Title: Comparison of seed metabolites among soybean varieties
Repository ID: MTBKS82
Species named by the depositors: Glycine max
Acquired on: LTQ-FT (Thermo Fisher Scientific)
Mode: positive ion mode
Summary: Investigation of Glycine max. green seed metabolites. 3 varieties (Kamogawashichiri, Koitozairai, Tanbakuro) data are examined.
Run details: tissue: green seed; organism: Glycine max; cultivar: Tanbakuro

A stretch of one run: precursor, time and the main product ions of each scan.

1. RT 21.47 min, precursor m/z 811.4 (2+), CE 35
strong (>30%): 679.8 736.6
medium (5-30%): 665.9 666.6 680.6 722.6 737.6 788.2 793.3 1065.5 1164.6 1165.6 1221.6
weak (<5%): 681.6 728.2 794.0 994.5 1222.6

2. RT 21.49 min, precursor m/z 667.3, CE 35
strong (>30%): 510.2 635.3 636.3
medium (5-30%): 337.3 452.2 453.3 478.1 479.3 496.0 511.2 599.2 617.2 631.3
weak (<5%): 401.1 575.3 591.3 618.3 649.3

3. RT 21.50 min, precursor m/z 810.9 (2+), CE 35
strong (>30%): 680.1 736.7
medium (5-30%): 666.1 681.1 722.7 737.9 788.1 1065.5 1164.6 1165.6 1221.5 1222.6
weak (<5%): 723.5 727.9 788.9 793.6 994.5 1066.6

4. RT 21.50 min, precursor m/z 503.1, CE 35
strong (>30%): 255.1
medium (5-30%): 256.1 323.1
weak (<5%): 175.1 291.2 311.3 325.3 341.2

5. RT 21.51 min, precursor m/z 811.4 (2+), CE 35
strong (>30%): 680.6 736.6
medium (5-30%): 666.1 679.8 722.6 727.8 737.6 787.9 788.6 793.1 794.0 1065.5 1066.5 1164.6 1165.7 1221.6
weak (<5%): 681.6 994.5

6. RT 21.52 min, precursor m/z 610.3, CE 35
strong (>30%): 397.3 448.3
medium (5-30%): 195.2 236.3 365.2 366.3 368.3 396.6 398.3 436.2 449.3 577.4 578.4
weak (<5%): 219.3 395.3 399.3 450.3 592.3

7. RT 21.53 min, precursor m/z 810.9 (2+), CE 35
strong (>30%): 680.2 736.4 737.1 1164.6
medium (5-30%): 666.1 681.2 722.4 723.2 727.7 788.2 789.1 793.5 994.6 1065.5 1066.5 1165.6 1221.6 1222.6

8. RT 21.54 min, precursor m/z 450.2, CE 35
strong (>30%): 321.2
medium (5-30%): 304.2 322.2
weak (<5%): 144.1 176.0 287.1 303.1 305.3 361.3 432.2

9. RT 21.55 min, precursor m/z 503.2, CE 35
strong (>30%): 255.1 323.2
medium (5-30%): 175.2 256.2 311.2 325.2 341.1
weak (<5%): 161.2 163.1 199.2 201.2 217.0 279.3 291.2 324.2 326.2

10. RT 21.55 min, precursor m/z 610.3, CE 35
strong (>30%): 397.3 448.3
medium (5-30%): 195.2 236.2 365.3 366.3 368.3 395.3 396.3 398.3 436.2 449.3 577.3 578.3
weak (<5%): 174.1 219.1 399.4 593.4

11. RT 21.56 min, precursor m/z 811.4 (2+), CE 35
strong (>30%): 680.1 736.3 737.1 788.1 1164.6
medium (5-30%): 665.9 666.6 680.9 722.6 727.7 792.9 793.7 994.5 1065.6 1066.6 1165.6 1221.7 1222.6

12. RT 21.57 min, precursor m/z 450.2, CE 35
strong (>30%): 321.2
medium (5-30%): 304.1 322.2
weak (<5%): 144.0 176.0 287.2 305.1 361.2 432.3 433.3

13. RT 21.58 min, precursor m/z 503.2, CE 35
strong (>30%): 255.1 323.2
medium (5-30%): 161.1 163.1 175.2 256.2 291.3 311.2 324.4 325.2 341.2
weak (<5%): 179.1 187.2 199.2 201.2 279.1 326.3 340.6

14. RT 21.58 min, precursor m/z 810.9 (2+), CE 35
strong (>30%): 666.1 679.8 680.6 722.7 736.4 737.0
medium (5-30%): 727.8 788.1 789.2 793.2 794.1 994.5 1065.6 1066.5 1164.6 1165.6 1221.6 1222.7

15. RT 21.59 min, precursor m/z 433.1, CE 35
strong (>30%): 271.1
medium (5-30%): 272.2

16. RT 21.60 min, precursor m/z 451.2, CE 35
strong (>30%): 321.2
medium (5-30%): 304.2 322.2
weak (<5%): 144.2 303.2 305.2 323.3 361.3 432.3

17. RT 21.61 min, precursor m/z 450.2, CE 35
strong (>30%): 321.2
medium (5-30%): 304.2 322.3
weak (<5%): 144.2 176.2 286.1 287.2 303.1 305.2 361.3 432.2

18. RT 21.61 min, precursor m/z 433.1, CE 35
strong (>30%): 271.1
medium (5-30%): 272.1

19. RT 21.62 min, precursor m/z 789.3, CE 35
strong (>30%): 433.1
medium (5-30%): 303.2 321.2 339.1 434.1 627.1 645.2 663.3
weak (<5%): 275.3 307.0 357.2 385.1 403.0 531.1 591.1 609.0 753.0 771.3

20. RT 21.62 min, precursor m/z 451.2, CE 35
strong (>30%): 321.2
medium (5-30%): 304.2 322.2
weak (<5%): 144.2 176.1 303.4 305.2 306.2 323.2 361.2 432.3

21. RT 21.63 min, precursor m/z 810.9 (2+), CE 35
strong (>30%): 679.8 680.6 736.6
medium (5-30%): 665.9 666.6 722.6 727.7 737.6 788.1 793.1 994.6 1065.6 1164.6 1165.7 1221.6
weak (<5%): 723.7 1066.5 1222.6

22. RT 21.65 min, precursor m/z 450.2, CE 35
strong (>30%): 321.2
medium (5-30%): 304.2 322.2
weak (<5%): 144.1 176.2 286.2 287.2 303.2 305.3 361.2 432.2

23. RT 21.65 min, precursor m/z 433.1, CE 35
strong (>30%): 271.1
medium (5-30%): 272.1

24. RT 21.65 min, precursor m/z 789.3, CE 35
strong (>30%): 433.1
medium (5-30%): 303.2 321.1 339.2 357.1 609.2 627.1 645.2 663.2 771.2
weak (<5%): 275.2 307.2 338.5 385.1 403.3 434.2 513.2 531.2

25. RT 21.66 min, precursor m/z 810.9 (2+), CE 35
strong (>30%): 680.1 736.6
medium (5-30%): 665.8 666.5 681.1 722.6 737.6 788.2 793.2 1065.6 1164.6 1165.6 1166.6 1221.6 1222.6
weak (<5%): 723.5 727.6 789.1

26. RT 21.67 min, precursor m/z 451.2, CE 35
strong (>30%): 321.2
medium (5-30%): 304.2 322.2
weak (<5%): 144.2 303.3 305.2 323.2 361.3 432.3

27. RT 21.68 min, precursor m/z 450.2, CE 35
strong (>30%): 321.2
medium (5-30%): 287.1 304.3 322.2
weak (<5%): 144.1 176.1 303.4 305.3 361.2 432.2

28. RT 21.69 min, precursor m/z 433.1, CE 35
strong (>30%): 271.2
medium (5-30%): 272.1

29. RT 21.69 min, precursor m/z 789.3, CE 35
strong (>30%): 433.1
medium (5-30%): 320.9 513.2 627.4 645.3 663.2
weak (<5%): 303.4 339.0 357.3 403.1 434.0 495.1 531.4 608.9 609.5 626.7 644.7 753.2

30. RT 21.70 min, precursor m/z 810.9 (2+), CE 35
strong (>30%): 680.1 736.3 737.0
medium (5-30%): 665.9 666.6 681.0 722.4 723.1 727.7 737.6 788.2 793.8 994.5 1065.4 1164.6 1165.6 1221.6 1222.7

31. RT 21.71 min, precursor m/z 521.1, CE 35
strong (>30%): 273.1 315.2 485.1 503.1
medium (5-30%): 195.0 297.2 339.1 381.2 383.2 504.2
weak (<5%): 298.2 316.3 365.1 382.2 399.2 441.0 467.1 486.1

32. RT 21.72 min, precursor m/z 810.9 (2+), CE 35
strong (>30%): 679.8 736.6
medium (5-30%): 666.1 680.6 681.4 722.7 728.0 737.6 787.8 788.5 793.2 1065.5 1164.6 1165.6 1221.6
weak (<5%): 723.6 1166.6 1222.6

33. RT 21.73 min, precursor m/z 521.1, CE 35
strong (>30%): 273.1 315.1 485.2 503.0
medium (5-30%): 195.1 297.2 339.2 381.2 383.2 504.0
weak (<5%): 274.2 316.2 340.1 382.3 441.2 466.9 484.5 486.1

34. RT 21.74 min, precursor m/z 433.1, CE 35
strong (>30%): 271.1
medium (5-30%): 272.1

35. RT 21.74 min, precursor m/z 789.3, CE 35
strong (>30%): 433.0
medium (5-30%): 289.1 303.1 321.2 331.4 357.0 399.0 434.2 544.1 570.4 627.2 645.1 663.2 664.8 758.6 771.5 773.1
weak (<5%): 608.9

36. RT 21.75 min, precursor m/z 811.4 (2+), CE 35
strong (>30%): 680.1 736.3 737.0 737.6 1164.6
medium (5-30%): 665.9 666.6 681.1 722.7 728.1 788.3 793.3 994.4 1065.6 1165.6 1166.6 1221.6 1222.6

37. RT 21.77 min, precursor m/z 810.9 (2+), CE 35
strong (>30%): 679.8 680.5 736.6
medium (5-30%): 666.2 722.6 737.6 787.9 788.6 793.6 1065.6 1164.6 1165.5 1221.6 1222.7
weak (<5%): 723.7 727.7 994.4 1166.6

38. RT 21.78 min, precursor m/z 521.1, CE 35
strong (>30%): 273.1 315.1 485.0 503.1
medium (5-30%): 195.2 297.1 339.2 381.3 383.0 504.2
weak (<5%): 184.0 255.2 274.2 298.3 316.2 441.2 467.2 486.2

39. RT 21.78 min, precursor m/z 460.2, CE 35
strong (>30%): 313.2
medium (5-30%): 314.2
weak (<5%): 442.2 443.3

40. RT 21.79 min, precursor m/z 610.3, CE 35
strong (>30%): 397.3 448.3
medium (5-30%): 195.1 236.1 365.3 368.2 396.5 398.3 399.2 436.2 449.3 577.4 578.3
weak (<5%): 174.2 366.3 437.2 450.3 591.5

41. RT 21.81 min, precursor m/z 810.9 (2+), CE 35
strong (>30%): 680.1 736.6
medium (5-30%): 666.2 681.0 722.7 727.6 737.6 788.2 793.7 1065.5 1164.6 1165.6 1221.7
weak (<5%): 728.4 789.2 1066.5 1166.6 1222.6

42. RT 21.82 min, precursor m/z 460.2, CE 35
strong (>30%): 313.2
medium (5-30%): 314.2
weak (<5%): 442.2

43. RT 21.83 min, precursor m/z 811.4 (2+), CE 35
strong (>30%): 679.9 736.6
medium (5-30%): 666.1 680.5 722.7 728.0 737.6 788.3 793.0 1065.6 1164.6 1165.6 1221.5 1222.6
weak (<5%): 667.2 681.5 794.2 1066.5

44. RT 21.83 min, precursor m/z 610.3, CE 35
strong (>30%): 397.3 448.2
medium (5-30%): 195.2 236.2 365.2 368.1 396.5 398.3 436.2 449.2 577.3 578.3
weak (<5%): 366.3 369.3 395.4 434.2 435.6 450.3

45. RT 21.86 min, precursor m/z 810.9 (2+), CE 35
strong (>30%): 666.2 680.1 736.4 737.1 788.2 1164.5
medium (5-30%): 667.1 681.0 722.5 723.3 727.7 738.1 793.2 1065.5 1066.6 1165.6 1221.7 1222.7

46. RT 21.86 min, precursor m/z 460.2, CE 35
strong (>30%): 313.2
medium (5-30%): 314.2 442.2
weak (<5%): 325.1 331.1 443.3

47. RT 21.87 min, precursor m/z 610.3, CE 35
strong (>30%): 397.3 448.3
medium (5-30%): 195.1 236.3 365.2 368.3 396.5 398.3 436.2 449.3 577.3 578.2
weak (<5%): 366.3 395.3 434.3 437.2 450.3 591.3

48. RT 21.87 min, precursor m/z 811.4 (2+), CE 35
strong (>30%): 679.9 680.5 736.6
medium (5-30%): 666.1 681.5 722.7 737.6 788.2 793.3 1065.6 1164.6 1165.6 1221.6 1222.6
weak (<5%): 727.8 994.5 1066.6 1166.7

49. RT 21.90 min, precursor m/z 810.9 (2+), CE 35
strong (>30%): 680.1 736.6
medium (5-30%): 666.1 681.2 722.7 727.6 737.6 788.1 788.9 793.3 1065.5 1066.5 1164.6 1165.6 1221.6 1222.7
weak (<5%): 994.5 1166.6

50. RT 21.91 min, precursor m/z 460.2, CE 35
strong (>30%): 313.2
medium (5-30%): 314.3 442.2
weak (<5%): 325.0 331.1 441.5 443.2

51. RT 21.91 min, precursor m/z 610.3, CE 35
strong (>30%): 397.3 448.3
medium (5-30%): 195.2 236.2 365.3 368.4 395.3 396.5 398.3 436.2 449.3 577.4 578.4
weak (<5%): 174.2 367.7 369.3 450.2 591.4

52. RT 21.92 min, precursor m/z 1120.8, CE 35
strong (>30%): 665.4 666.4 1044.4 1101.4 1102.5
medium (5-30%): 504.4 648.3 892.5 893.5 1084.6 1103.7
weak (<5%): 571.0 647.0 810.7 819.3 989.9 1045.5 1085.8

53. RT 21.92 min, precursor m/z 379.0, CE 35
strong (>30%): 310.0
medium (5-30%): 311.0 312.0
weak (<5%): 308.2

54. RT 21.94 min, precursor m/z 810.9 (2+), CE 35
strong (>30%): 679.9 680.6 736.6
medium (5-30%): 665.9 666.6 722.7 727.7 737.5 788.1 793.2 1065.5 1164.6 1165.6 1221.6 1222.6
weak (<5%): 308.3 681.7 794.1

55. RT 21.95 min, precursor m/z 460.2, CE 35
strong (>30%): 313.2
medium (5-30%): 314.2 442.2
weak (<5%): 193.1 331.1 443.3

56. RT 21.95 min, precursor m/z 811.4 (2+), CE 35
strong (>30%): 736.6
medium (5-30%): 666.1 679.8 680.6 681.5 722.7 737.6 788.0 793.8 1065.5 1066.6 1164.6 1165.6 1166.7 1221.5 1222.7
weak (<5%): 789.1 994.5

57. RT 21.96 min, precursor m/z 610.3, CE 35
strong (>30%): 397.2 448.2
medium (5-30%): 195.2 236.2 365.3 366.2 368.2 398.3 436.2 449.3 577.3 578.4
weak (<5%): 395.3 399.4 450.4 579.5 592.4 593.3

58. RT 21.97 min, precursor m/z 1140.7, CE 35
strong (>30%): 1081.6 1082.6 1121.7
medium (5-30%): 1010.6 1083.7 1122.7 1123.8
weak (<5%): 810.5 881.4 914.6 915.5 1011.5 1053.7 1084.8 1111.5 1124.7

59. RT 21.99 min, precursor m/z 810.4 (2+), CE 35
strong (>30%): 680.1 736.7
medium (5-30%): 666.2 681.1 722.4 723.2 727.8 737.6 788.1 789.1 793.7 1065.6 1164.6 1165.6 1221.7 1222.8
weak (<5%): 994.6 1166.5

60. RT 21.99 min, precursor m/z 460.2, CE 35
strong (>30%): 313.3
medium (5-30%): 314.3 442.2
weak (<5%): 193.2 331.1 443.3

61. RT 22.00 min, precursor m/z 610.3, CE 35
strong (>30%): 397.3 448.3
medium (5-30%): 195.1 236.3 365.3 366.4 368.2 396.6 398.3 436.2 449.3 577.3 578.3
weak (<5%): 224.1 399.3 450.3 591.3 592.4

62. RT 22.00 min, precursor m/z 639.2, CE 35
strong (>30%): 207.1 607.5 621.1
medium (5-30%): 181.2 293.1 322.5 397.1 415.0 423.0 427.4 548.0 553.2 556.2 590.7 595.4 608.4 613.3 620.4

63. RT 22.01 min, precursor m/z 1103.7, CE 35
strong (>30%): 665.3 666.2 1043.4
medium (5-30%): 339.2 485.3 486.3 504.3 607.3 647.4 648.5 667.4 834.4 892.5 893.6 1044.5 1045.5 1083.7 1084.6

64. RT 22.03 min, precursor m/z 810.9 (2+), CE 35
strong (>30%): 680.1 736.6
medium (5-30%): 666.1 681.2 722.7 737.6 787.9 788.7 793.2 994.4 1065.5 1164.6 1165.7 1166.7 1221.6 1222.8
weak (<5%): 727.8 1066.5

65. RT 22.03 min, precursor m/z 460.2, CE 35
strong (>30%): 313.3
medium (5-30%): 314.3 331.1 442.2
weak (<5%): 443.3

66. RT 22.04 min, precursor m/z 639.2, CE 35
strong (>30%): 207.2 415.1 607.3 621.0
medium (5-30%): 181.2 184.3 195.1 397.1 426.8 427.4 590.2 595.3 608.4 613.2
weak (<5%): 208.2 230.9 373.1 553.3

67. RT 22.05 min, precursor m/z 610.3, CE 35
strong (>30%): 397.2 448.2
medium (5-30%): 195.2 236.1 365.2 368.3 395.4 398.3 436.2 449.2 577.4 578.3
weak (<5%): 366.4 399.4 413.3 434.2 591.2 592.3

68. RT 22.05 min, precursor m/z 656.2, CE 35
strong (>30%): 207.3 415.1 595.6 608.2 621.2 639.0
medium (5-30%): 195.1 205.3 396.5 446.3 564.8 579.9 620.4 622.5 625.3 626.1 636.8 640.3

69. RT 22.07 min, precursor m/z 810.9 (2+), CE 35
strong (>30%): 680.1 736.4 737.1
medium (5-30%): 666.1 681.1 722.7 723.6 738.0 788.2 789.0 793.4 994.6 1065.6 1066.6 1164.6 1165.7 1221.6 1222.7

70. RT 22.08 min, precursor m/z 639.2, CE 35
strong (>30%): 207.2 607.3 621.1
medium (5-30%): 181.1 396.9 414.9 423.2 427.5 548.2 608.4 613.3 620.5
weak (<5%): 309.4 399.4 441.2 534.7 541.7 568.3

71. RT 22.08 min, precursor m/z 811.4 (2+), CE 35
strong (>30%): 680.1 736.6
medium (5-30%): 665.9 666.6 681.2 722.7 727.8 737.6 787.9 788.6 793.1 794.1 1065.6 1066.5 1164.6 1165.6 1221.6 1222.7

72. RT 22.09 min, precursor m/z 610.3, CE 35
strong (>30%): 397.2 448.3
medium (5-30%): 195.1 236.2 365.2 368.2 398.3 436.3 449.4 577.3 578.3
weak (<5%): 174.2 366.2 395.3 399.3 434.3 450.4 592.4

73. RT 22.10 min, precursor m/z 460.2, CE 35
strong (>30%): 313.2
medium (5-30%): 314.2 442.2
weak (<5%): 331.2 371.1 443.3

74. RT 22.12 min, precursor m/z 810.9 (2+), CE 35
strong (>30%): 680.1 736.3 737.1 1164.6
medium (5-30%): 666.0 666.8 681.1 722.7 727.7 738.3 788.2 793.2 994.6 1065.5 1066.5 1165.6 1221.6 1222.6
